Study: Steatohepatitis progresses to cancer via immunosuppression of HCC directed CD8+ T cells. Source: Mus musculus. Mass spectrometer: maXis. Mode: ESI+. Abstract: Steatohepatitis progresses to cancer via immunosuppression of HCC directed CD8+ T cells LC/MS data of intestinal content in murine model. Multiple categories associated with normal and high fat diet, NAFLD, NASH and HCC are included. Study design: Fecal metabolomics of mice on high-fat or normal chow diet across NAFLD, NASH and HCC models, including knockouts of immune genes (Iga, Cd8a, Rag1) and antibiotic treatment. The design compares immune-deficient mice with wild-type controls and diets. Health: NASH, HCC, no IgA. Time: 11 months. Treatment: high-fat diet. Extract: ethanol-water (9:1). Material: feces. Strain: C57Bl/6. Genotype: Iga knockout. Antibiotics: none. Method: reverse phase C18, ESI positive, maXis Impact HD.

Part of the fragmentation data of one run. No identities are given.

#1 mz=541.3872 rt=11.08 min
ms2 = [(106.035, 4), (136.126, 3), (161.130, 4), (162.121, 3), (164.075, 3), (177.090, 5), (182.050, 4), (234.124, 5), (236.245, 4), (258.126, 3), (262.158, 5), (280.255, 3), (282.315, 6), (283.209, 3), (290.183, 4), (300.291, 13), (345.241, 4), (395.282, 3), (442.493, 3), (505.408, 3), (532.444, 3), (538.367, 4), (538.477, 4), (539.219, 4), (539.296, 3), (539.371, 37), (539.436, 4), (541.389, 100)]

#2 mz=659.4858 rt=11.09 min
ms2 = [(109.102, 3), (147.117, 3), (153.093, 3), (185.026, 3), (261.264, 3), (273.141, 3), (279.154, 4), (307.263, 6), (315.232, 3), (328.094, 3), (361.238, 3), (362.269, 4), (368.313, 3), (379.190, 3), (510.245, 3), (518.385, 5), (606.344, 3), (621.484, 3), (624.468, 3), (625.478, 3), (641.476, 7), (642.484, 6), (656.470, 7), (656.527, 12), (657.364, 3), (657.469, 38), (657.532, 17), (659.485, 100)]

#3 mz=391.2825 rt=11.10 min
ms2 = [(83.045, 2), (83.085, 4), (84.042, 4), (95.083, 3), (119.082, 3), (123.116, 4), (190.988, 3), (195.106, 3), (215.018, 4), (258.111, 3), (260.195, 2), (264.261, 3), (266.069, 5), (303.675, 3), (311.301, 2), (321.255, 2), (333.333, 2), (335.666, 2), (346.262, 4), (347.255, 3), (352.732, 3), (355.269, 3), (367.751, 3), (371.167, 3), (381.766, 3), (389.271, 4), (389.338, 2), (391.282, 100)]

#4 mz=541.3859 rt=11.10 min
ms2 = [(83.086, 2), (97.099, 2), (152.079, 5), (155.087, 3), (169.092, 2), (170.975, 2), (184.075, 2), (191.099, 7), (231.174, 2), (234.125, 2), (236.132, 3), (237.148, 3), (247.129, 2), (252.274, 3), (259.167, 2), (262.157, 4), (282.274, 9), (284.296, 3), (300.294, 3), (308.268, 4), (328.332, 3), (506.444, 3), (525.387, 2), (538.362, 2), (538.432, 3), (539.330, 4), (539.369, 22), (541.388, 100)]

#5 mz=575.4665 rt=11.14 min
ms2 = [(95.082, 15), (109.098, 18), (123.123, 17), (131.082, 26), (135.115, 16), (143.088, 15), (149.142, 20), (219.070, 15), (220.225, 19), (277.213, 22), (280.234, 32), (297.247, 16), (334.240, 76), (345.284, 17), (352.248, 78), (353.254, 23), (389.348, 24), (438.354, 22), (459.357, 23), (461.362, 23), (555.429, 28), (557.460, 22), (558.462, 37), (559.453, 40), (560.483, 28), (572.406, 23), (573.376, 54), (573.448, 100)]

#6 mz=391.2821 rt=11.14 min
ms2 = [(86.095, 11), (120.094, 12), (125.098, 11), (130.953, 9), (131.081, 7), (153.029, 16), (159.110, 11), (193.151, 11), (205.127, 9), (206.998, 11), (232.183, 7), (237.017, 7), (291.264, 8), (299.112, 8), (303.688, 9), (331.260, 7), (331.331, 9), (337.172, 12), (346.255, 8), (346.307, 8), (349.171, 11), (374.207, 13), (374.278, 7), (375.282, 9), (378.176, 12), (388.392, 9), (389.387, 8), (391.280, 100)]

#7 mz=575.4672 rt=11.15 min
ms2 = [(109.100, 29), (124.005, 18), (137.130, 28), (147.118, 27), (184.076, 18), (195.139, 18), (217.195, 24), (235.148, 16), (277.218, 24), (279.237, 55), (280.239, 22), (300.296, 15), (334.241, 52), (352.245, 56), (354.246, 21), (391.356, 43), (463.378, 17), (555.443, 22), (556.432, 17), (557.474, 43), (558.452, 28), (559.476, 20), (561.432, 15), (572.445, 17), (573.399, 34), (573.448, 100), (573.530, 17), (575.472, 84)]

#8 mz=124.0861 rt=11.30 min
ms2 = [(85.075, 4), (115.961, 4), (124.085, 100)]

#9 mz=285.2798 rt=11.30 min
ms2 = [(83.084, 11), (85.099, 14), (97.063, 12), (107.084, 24), (109.101, 7), (116.993, 8), (122.101, 8), (123.112, 9), (125.098, 10), (131.106, 8), (137.069, 4), (143.109, 8), (159.127, 7), (193.086, 11), (199.151, 6), (201.183, 8), (265.260, 10), (267.278, 11), (285.280, 100)]

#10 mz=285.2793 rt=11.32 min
ms2 = [(83.085, 4), (88.942, 2), (89.051, 5), (97.065, 3), (101.047, 3), (103.074, 4), (118.093, 3), (120.145, 3), (128.113, 4), (139.095, 2), (140.114, 4), (155.145, 4), (201.184, 6), (206.204, 3), (209.197, 2), (226.214, 3), (238.012, 4), (246.154, 4), (247.231, 4), (257.264, 3), (265.251, 3), (268.296, 3), (285.280, 100)]

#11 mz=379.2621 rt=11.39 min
ms2 = [(85.098, 3), (87.098, 2), (107.082, 2), (147.120, 2), (159.068, 4), (162.097, 3), (179.094, 2), (184.075, 2), (191.179, 4), (193.193, 2), (248.138, 2), (255.141, 3), (256.137, 3), (257.222, 2), (277.283, 3), (295.245, 2), (304.310, 2), (308.117, 2), (317.134, 2), (325.758, 4), (333.276, 3), (359.296, 5), (361.323, 3), (377.212, 3), (377.269, 17), (377.306, 22), (377.388, 4), (379.264, 100)]

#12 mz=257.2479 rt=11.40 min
ms2 = [(81.068, 5), (85.095, 5), (89.061, 7), (95.084, 5), (97.060, 4), (97.099, 4), (101.055, 4), (117.086, 8), (123.116, 4), (131.105, 8), (179.093, 4), (229.158, 4), (229.216, 100), (230.215, 13), (247.226, 36), (248.231, 13), (257.248, 100)]

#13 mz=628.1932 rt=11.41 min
ms2 = [(167.058, 6), (207.032, 7), (223.062, 27), (223.155, 7), (224.060, 15), (225.045, 43), (264.272, 12), (266.998, 12), (281.054, 15), (282.053, 7), (285.011, 41), (286.011, 9), (297.083, 24), (299.061, 51), (300.059, 11), (341.019, 9), (355.070, 77), (356.074, 18), (357.076, 8), (359.029, 17), (371.100, 100), (372.100, 38), (373.095, 23), (445.119, 25), (446.129, 13), (447.118, 8), (625.481, 7), (625.513, 7)]

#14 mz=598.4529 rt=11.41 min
ms2 = [(81.067, 8), (109.101, 7), (135.079, 9), (189.165, 12), (231.207, 7), (263.165, 7), (279.231, 10), (285.223, 11), (316.198, 8), (317.208, 12), (318.214, 12), (338.271, 10), (356.062, 8), (356.281, 7), (376.077, 7), (411.375, 8), (415.364, 11), (448.395, 8), (524.481, 6), (567.499, 7), (582.448, 11), (583.479, 13), (595.351, 7), (595.435, 30), (595.520, 8), (596.393, 11), (596.439, 29), (598.453, 100)]

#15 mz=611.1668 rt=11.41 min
ms2 = [(91.052, 10), (117.066, 11), (159.117, 11), (184.074, 100), (185.074, 13), (207.035, 11), (223.066, 45), (224.067, 12), (225.042, 23), (266.997, 13), (278.221, 10), (285.009, 39), (299.061, 19), (355.070, 49), (356.072, 21), (357.071, 21), (371.103, 66), (372.100, 19), (373.093, 14), (425.401, 51), (429.088, 10), (445.121, 29), (446.112, 12), (591.469, 13), (608.392, 12), (608.464, 44), (609.346, 15), (609.481, 35)]

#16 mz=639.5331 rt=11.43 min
ms2 = [(95.083, 7), (118.087, 9), (119.086, 8), (179.179, 6), (181.083, 7), (207.139, 10), (224.130, 6), (279.235, 7), (306.247, 7), (307.189, 7), (307.265, 9), (336.224, 9), (343.222, 8), (362.246, 6), (364.256, 7), (419.383, 7), (557.481, 7), (578.481, 6), (583.463, 13), (601.485, 8), (624.726, 6), (626.478, 7), (636.376, 6), (636.464, 10), (636.517, 13), (637.446, 25), (637.517, 12), (639.537, 100)]

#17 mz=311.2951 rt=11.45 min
ms2 = [(81.070, 40), (83.083, 45), (84.080, 55), (85.025, 40), (135.120, 35), (149.131, 57), (151.999, 37), (161.136, 32), (163.148, 68), (164.156, 35), (179.000, 52), (179.897, 38), (185.153, 29), (186.177, 34), (189.115, 34), (191.181, 46), (200.144, 35), (239.013, 40), (242.245, 37), (255.231, 35), (265.251, 43), (270.286, 55), (272.985, 29), (293.285, 42), (295.056, 29), (309.128, 42), (309.284, 43), (311.298, 100)]

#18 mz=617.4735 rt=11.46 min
ms2 = [(99.081, 5), (109.102, 4), (123.115, 4), (147.119, 5), (157.095, 4), (211.150, 5), (217.141, 4), (229.192, 5), (275.240, 6), (277.212, 6), (291.232, 5), (307.263, 5), (311.271, 5), (332.251, 4), (335.250, 4), (445.124, 4), (573.531, 6), (597.444, 5), (599.462, 4), (600.456, 6), (601.478, 15), (614.395, 7), (614.447, 30), (614.512, 8), (615.370, 4), (615.458, 100), (615.522, 14), (617.475, 74)]

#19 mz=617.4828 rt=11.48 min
ms2 = [(106.065, 6), (159.118, 5), (161.129, 6), (173.125, 7), (179.143, 6), (264.269, 8), (277.227, 11), (307.263, 9), (309.278, 10), (334.239, 19), (341.285, 5), (347.252, 5), (352.247, 7), (441.421, 5), (448.439, 7), (579.435, 7), (581.456, 9), (599.390, 7), (599.463, 8), (600.465, 10), (601.474, 14), (602.479, 9), (614.451, 33), (614.518, 13), (615.349, 8), (615.457, 100), (615.522, 23), (617.479, 72)]

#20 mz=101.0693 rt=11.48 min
ms2 = [(79.995, 20), (89.001, 11), (98.003, 14), (101.069, 100)]

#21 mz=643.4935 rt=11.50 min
ms2 = [(263.164, 7), (264.270, 9), (319.226, 4), (347.259, 3), (364.257, 4), (630.633, 3), (639.453, 3), (640.455, 9), (640.530, 16), (641.473, 61), (643.492, 100)]

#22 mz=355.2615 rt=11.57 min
ms2 = [(111.114, 2), (121.089, 3), (124.096, 3), (136.049, 3), (147.127, 4), (168.867, 3), (170.077, 3), (172.090, 3), (187.113, 2), (203.048, 2), (205.992, 3), (208.057, 3), (214.171, 5), (240.949, 3), (277.146, 5), (312.102, 3), (312.292, 3), (312.327, 10), (313.341, 3), (323.188, 3), (331.211, 3), (337.277, 2), (338.350, 2), (339.288, 2), (353.177, 5), (353.210, 3), (353.309, 3), (355.259, 100)]

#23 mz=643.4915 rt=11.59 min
ms2 = [(95.087, 2), (204.089, 2), (208.148, 2), (223.134, 3), (233.151, 2), (235.137, 4), (236.135, 2), (252.269, 2), (262.246, 1), (263.158, 3), (264.267, 7), (282.281, 4), (336.230, 2), (337.229, 2), (346.246, 2), (347.257, 4), (348.259, 2), (364.255, 2), (625.477, 2), (627.501, 2), (630.622, 4), (640.408, 5), (640.464, 3), (640.530, 9), (641.412, 4), (641.477, 32), (641.553, 3), (643.492, 100)]

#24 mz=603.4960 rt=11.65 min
ms2 = [(81.067, 17), (104.105, 27), (121.098, 10), (124.997, 8), (161.129, 8), (163.149, 9), (184.047, 10), (184.073, 98), (259.214, 12), (279.228, 11), (309.275, 8), (386.312, 8), (389.344, 25), (390.340, 10), (417.370, 13), (425.345, 13), (425.384, 9), (471.392, 11), (489.398, 26), (490.397, 13), (583.480, 14), (585.487, 35), (586.491, 8), (587.498, 21), (600.476, 13), (601.400, 20), (601.477, 47), (603.494, 100)]

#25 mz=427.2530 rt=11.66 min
ms2 = [(81.069, 8), (122.106, 10), (169.047, 7), (179.002, 39), (179.100, 7), (180.979, 12), (194.996, 12), (197.017, 26), (197.984, 8), (198.017, 9), (198.991, 23), (210.993, 20), (213.009, 12), (215.993, 9), (229.003, 12), (232.211, 8), (232.983, 9), (247.018, 13), (247.063, 14), (249.991, 8), (265.076, 21), (266.084, 7), (281.068, 9), (346.154, 8), (424.191, 8), (425.283, 14), (425.325, 13), (427.251, 100)]

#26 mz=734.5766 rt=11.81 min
ms2 = [(184.074, 87), (264.269, 25), (265.266, 6), (272.262, 10), (282.281, 40), (283.285, 8), (300.291, 11), (536.505, 9), (537.509, 5), (554.514, 56), (555.516, 28), (572.525, 100), (573.530, 49), (574.526, 11), (732.553, 31), (734.576, 15)]

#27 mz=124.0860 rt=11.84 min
ms2 = [(83.058, 3), (84.045, 3), (124.086, 100)]

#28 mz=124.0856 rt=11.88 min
ms2 = [(83.054, 1), (115.964, 2), (116.970, 2), (124.086, 100)]

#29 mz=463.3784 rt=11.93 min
ms2 = [(81.065, 1), (83.085, 1), (109.100, 2), (119.086, 1), (120.081, 1), (123.116, 1), (127.074, 7), (128.077, 1), (139.074, 16), (149.061, 1), (151.077, 2), (177.091, 2), (193.122, 1), (301.218, 2), (301.291, 2), (319.302, 3), (347.331, 1), (373.311, 1), (385.352, 1), (395.240, 1), (403.352, 2), (417.374, 4), (427.361, 2), (445.369, 20), (446.375, 4), (460.349, 1), (461.292, 1), (463.380, 100)]

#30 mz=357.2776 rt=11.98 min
ms2 = [(99.083, 11), (102.061, 7), (107.068, 7), (109.100, 10), (112.017, 8), (133.991, 9), (145.097, 6), (146.061, 10), (147.117, 7), (158.994, 12), (159.119, 8), (161.135, 6), (202.122, 7), (203.141, 9), (209.120, 13), (223.134, 10), (233.086, 7), (254.200, 7), (254.859, 12), (283.255, 7), (298.133, 6), (304.237, 6), (324.785, 7), (328.228, 6), (339.319, 8), (355.051, 12), (355.170, 10), (357.277, 100)]
